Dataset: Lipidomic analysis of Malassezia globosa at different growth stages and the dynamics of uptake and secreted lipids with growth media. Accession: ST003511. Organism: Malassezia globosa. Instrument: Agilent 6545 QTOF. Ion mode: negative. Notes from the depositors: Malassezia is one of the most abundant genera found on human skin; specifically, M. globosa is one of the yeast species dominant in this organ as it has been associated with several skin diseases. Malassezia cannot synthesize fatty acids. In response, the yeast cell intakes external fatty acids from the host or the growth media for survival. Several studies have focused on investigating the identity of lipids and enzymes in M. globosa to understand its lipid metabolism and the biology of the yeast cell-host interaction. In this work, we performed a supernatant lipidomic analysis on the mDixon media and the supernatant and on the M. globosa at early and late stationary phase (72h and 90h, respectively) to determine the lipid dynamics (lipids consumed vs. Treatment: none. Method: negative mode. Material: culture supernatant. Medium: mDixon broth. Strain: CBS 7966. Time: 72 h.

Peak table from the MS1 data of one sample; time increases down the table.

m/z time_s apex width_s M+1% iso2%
1419.293 1183 1.7e3 6 116 -
543.318 1183 1.2e3 10 - -
291.052 1183 1.1e3 2 - -
232.012 1183 1.9e3 5 - -
219.049 1183 1.8e3 3 - -
297.048 1183 1.3e3 9 - -
204.000 1183 1.2e3 9 - -
1305.299 1183 9.9e2 5 103 93
134.895 1184 1.3e3 3 - -
186.007 1184 2.2e3 5 - -
105.017 1184 1.3e3 5 - -
290.055 1184 1.0e3 5 - -
202.999 1184 9.7e2 8 - -
447.314 1184 1.2e3 12 - -
115.002 1184 9.4e2 4 - -
233.009 1185 2.0e3 9 - -
415.319 1185 1.4e3 9 - -
247.062 1187 1.0e3 6 - -
457.300 1187 1.4e3 9 - -
756.625 1187 1.1e3 2 - -
146.012 1188 1.6e3 3 - -
694.638 1189 1.1e3 6 - -
297.153 1189 1.1e3 5 - -
249.021 1189 9.7e2 9 - -
415.315 1190 1.2e3 4 - -
559.324 1190 1.0e3 6 - -
146.013 1191 2.0e3 2 - -
457.299 1191 1.2e3 5 - -
255.234 1192 1.1e3 3 - -
558.333 1192 1.0e3 10 - -
559.328 1194 1.2e3 9 - -
219.008 1195 1.0e3 2 - -
165.041 1196 2.1e3 7 - -
309.175 1196 1.0e3 21 - -
556.370 1196 9.9e2 1 - -
1613.375 1196 9.8e2 6 120 -
223.028 1197 1.9e3 10 - -
1612.377 1197 1.3e3 5 - -
1615.375 1197 9.5e2 4 - -
487.354 1198 1.3e3 5 - -
190.019 1198 1.8e3 2 - -
235.023 1200 1.0e3 13 - -
530.321 1201 1.6e3 37 - -
218.928 1201 1.6e3 4 - -
255.233 1203 1.1e3 9 - -
415.320 1203 1.6e3 48 - -
112.007 1203 1.2e3 5 - -
462.312 1204 1.3e3 14 - -
503.320 1204 1.3e3 1 27 50
1027.869 1205 1.2e3 32 - -
501.307 1205 9.9e2 4 - -
453.292 1205 9.7e2 6 - -
201.022 1206 1.2e3 2 - -
490.312 1206 9.3e2 4 - -
175.873 1207 1.3e3 2 - -
163.003 1207 1.2e3 10 - -
142.925 1208 1.0e3 16 - -
170.832 1208 9.3e2 14 - -
501.311 1209 9.5e2 3 - -
531.318 1210 2.2e3 43 - -
104.997 1210 1.8e3 8 - -
446.320 1210 1.0e3 2 - -
221.024 1211 1.1e3 3 - -
326.190 1211 1.4e3 1 - -
517.321 1211 1.6e3 23 - -
825.630 1211 1.2e3 48 - -
501.307 1213 1.1e3 4 - -
461.330 1213 1.4e3 9 - -
116.928 1213 1.3e3 10 - -
1036.993 1213 1.0e3 8 - -
265.149 1214 1.7e3 3 - -
145.049 1214 1.4e3 8 - -
248.971 1214 1.2e3 8 - -
128.999 1215 1.1e3 7 - -
186.956 1216 1.2e3 9 - -
502.324 1216 9.7e2 3 - -
147.008 1216 2.2e3 2 - -
558.331 1216 1.3e3 14 - -
460.315 1217 2.3e3 29 - -
157.014 1217 1.5e3 24 - -
102.005 1217 1.3e3 5 - -
112.007 1217 1.6e3 6 - -
826.631 1217 1.0e3 16 - -
231.014 1217 9.6e2 3 - -
132.013 1218 1.5e3 13 - -
461.331 1219 1.4e3 4 - -
462.314 1220 1.3e3 6 - -
312.173 1220 1.1e3 4 - -
128.002 1221 1.3e3 7 - -
247.061 1221 1.1e3 26 - -
133.009 1221 1.9e3 3 - -
297.154 1221 1.1e3 8 - -
443.351 1222 2.3e3 13 - -
501.326 1222 1.0e3 5 - -
429.286 1222 9.4e2 5 - -
158.975 1222 9.6e2 9 - -
235.023 1223 1.1e3 15 - -
532.319 1223 1.1e3 14 54 -
559.328 1223 1.2e3 15 - -
149.005 1224 1.3e3 7 - -
193.011 1224 9.9e2 3 - -
309.175 1224 9.7e2 5 - -
513.328 1224 1.2e3 6 - -
104.001 1225 1.2e3 8 - -
429.304 1225 1.6e3 11 - -
175.004 1226 2.2e3 7 - -
191.016 1226 1.9e3 3 - -
234.026 1226 9.8e2 25 - -
459.315 1227 2.0e3 16 - -
458.318 1227 1.2e3 9 - -
335.012 1227 1.0e3 11 - -
148.007 1227 9.3e2 2 - -
371.067 1227 1.3e3 7 - -
461.331 1228 1.7e3 6 - -
204.017 1228 2.1e3 4 - -
1379.316 1228 1.7e3 6 132 -
418.326 1228 1.4e3 6 - -
297.047 1229 1.3e3 5 - -
1493.313 1229 1.3e3 6 130 -
501.324 1230 9.4e2 4 - -
756.628 1231 1.0e3 13 - -
1176.781 1232 9.9e2 16 - -
415.311 1232 1.3e3 4 - -
186.007 1234 1.8e3 10 - -
472.316 1234 1.5e3 4 - -
218.052 1234 1.2e3 3 - -
177.001 1234 1.0e3 2 - -
132.868 1234 9.4e2 11 - -
202.999 1234 1.4e3 3 - -
248.969 1234 1.1e3 2 - -
165.041 1235 2.4e3 6 - -
233.009 1235 2.4e3 9 - -
223.029 1235 2.3e3 5 - -
313.079 1235 2.2e3 4 34 20
166.042 1235 1.0e3 5 - -
232.012 1235 2.2e3 7 - -
128.998 1235 1.2e3 9 - -
290.054 1235 1.2e3 5 - -
1685.396 1235 1.0e3 4 117 -
204.000 1235 1.7e3 8 - -
291.051 1235 1.5e3 4 - -
429.268 1235 1.4e3 4 - -
657.395 1235 9.8e2 6 - -
144.052 1236 1.3e3 4 - -
149.009 1236 1.0e3 5 - -
260.008 1236 9.3e2 8 - -
457.299 1236 1.6e3 11 - -
205.052 1236 9.5e2 7 - -
105.018 1236 1.8e3 2 - -
261.004 1236 1.1e3 4 - -
187.004 1237 2.5e3 7 - -
783.565 1237 1.2e3 6 - -
115.001 1237 1.5e3 7 - -
191.000 1237 1.3e3 3 - -
142.924 1238 1.1e3 2 - -
543.318 1239 1.1e3 17 - -
157.015 1239 1.2e3 5 - -
415.310 1239 1.0e3 4 - -
783.563 1241 1.1e3 5 - -
429.266 1242 1.1e3 3 - -
116.026 1242 9.7e2 3 - -
501.308 1243 1.1e3 5 - -
312.173 1245 9.8e2 6 - -
415.306 1246 1.2e3 3 - -
157.010 1248 1.3e3 3 - -
218.031 1248 1.1e3 19 - -
312.173 1249 1.1e3 2 - -
340.204 1250 1.2e3 5 - -
134.865 1250 1.1e3 17 - -
559.329 1250 9.4e2 8 - -
149.005 1250 9.7e2 5 - -
163.003 1251 1.1e3 13 - -
458.318 1251 1.3e3 4 - -
128.002 1251 1.0e3 6 - -
248.971 1253 9.7e2 22 - -
146.013 1254 1.5e3 5 - -
202.019 1254 1.8e3 8 - -
559.320 1254 1.0e3 5 - -
825.629 1255 1.3e3 33 - -
216.016 1256 1.1e3 3 - -
462.316 1257 1.2e3 4 - -
339.329 1257 1.1e3 5 - -
1175.778 1257 1.1e3 7 - -
490.315 1257 9.7e2 15 - -
139.007 1258 1.5e3 20 - -
104.001 1258 1.2e3 7 - -
157.014 1258 1.3e3 16 - -
235.023 1259 1.1e3 6 - -
204.997 1259 1.1e3 4 - -
163.003 1259 1.2e3 5 - -
145.049 1259 1.2e3 8 - -
186.956 1260 9.5e2 8 - -
157.011 1260 1.4e3 3 - -
517.321 1262 1.6e3 14 - -
191.016 1262 1.4e3 3 - -
529.323 1262 9.8e2 7 - -
513.329 1262 1.2e3 24 - -
429.304 1263 1.6e3 20 - -
232.012 1263 1.2e3 9 - -
294.182 1263 9.3e2 5 - -
